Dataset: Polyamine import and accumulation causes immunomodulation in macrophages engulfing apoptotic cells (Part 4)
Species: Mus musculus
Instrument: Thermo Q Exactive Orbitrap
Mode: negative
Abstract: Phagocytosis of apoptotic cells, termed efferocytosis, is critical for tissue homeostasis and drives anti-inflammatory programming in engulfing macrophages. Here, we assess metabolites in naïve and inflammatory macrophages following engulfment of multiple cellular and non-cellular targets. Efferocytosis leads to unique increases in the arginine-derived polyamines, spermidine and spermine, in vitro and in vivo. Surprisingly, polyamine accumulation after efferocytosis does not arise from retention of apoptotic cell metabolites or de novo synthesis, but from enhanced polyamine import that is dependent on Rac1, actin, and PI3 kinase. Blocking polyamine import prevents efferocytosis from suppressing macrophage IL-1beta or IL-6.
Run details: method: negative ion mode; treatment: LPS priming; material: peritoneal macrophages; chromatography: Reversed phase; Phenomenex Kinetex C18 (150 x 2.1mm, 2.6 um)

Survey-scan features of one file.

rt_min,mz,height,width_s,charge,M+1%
1.73,149.993,1.8e5,2,-,-
1.74,244.985,3.1e5,2,-,-
1.74,106.040,3.0e6,2,-,-
1.74,149.060,5.5e5,2,1,7
1.74,171.101,4.3e5,2,1,9
1.75,115.075,6.8e5,3,1,7
1.76,248.079,8.9e5,2,2,25
1.76,114.935,2.6e5,5,-,-
1.76,110.035,2.6e5,11,-,-
1.76,185.117,2.4e5,2,-,-
1.76,228.160,8.3e5,2,1,12
1.76,87.044,1.7e5,79,-,-
1.77,175.078,1.8e5,3,1,13
1.78,112.984,5.5e6,13,-,-
1.78,362.969,2.0e5,2,-,-
1.78,83.023,2.8e6,2,-,-
1.78,103.013,2.1e6,14,1,2
1.78,115.039,5.4e5,26,-,-
1.78,87.007,4.9e5,41,-,-
1.79,129.054,7.3e5,41,1,6
1.79,299.044,6.4e5,4,-,-
1.79,82.040,4.4e5,19,-,-
1.79,91.002,2.9e5,17,-,-
1.79,353.070,1.6e5,6,-,-
1.80,83.024,2.7e6,1,-,-
1.80,95.024,2.1e5,65,-,-
1.80,412.966,1.9e5,2,-,-
1.81,106.040,3.7e6,5,-,-
1.81,109.039,1.3e6,17,-,-
1.81,99.018,4.1e5,58,1,4
1.81,82.028,4.0e5,17,-,-
1.81,243.160,3.1e5,2,1,15
1.81,122.035,2.8e5,19,-,-
1.81,142.050,1.7e5,26,-,-
1.81,239.077,7.1e6,6,1,3
1.81,285.083,6.6e6,6,1,9
1.81,242.176,4.2e6,1,1,14
1.81,299.098,3.6e6,6,1,9
1.81,83.023,2.9e6,3,-,-
1.81,121.028,8.9e5,17,1,6
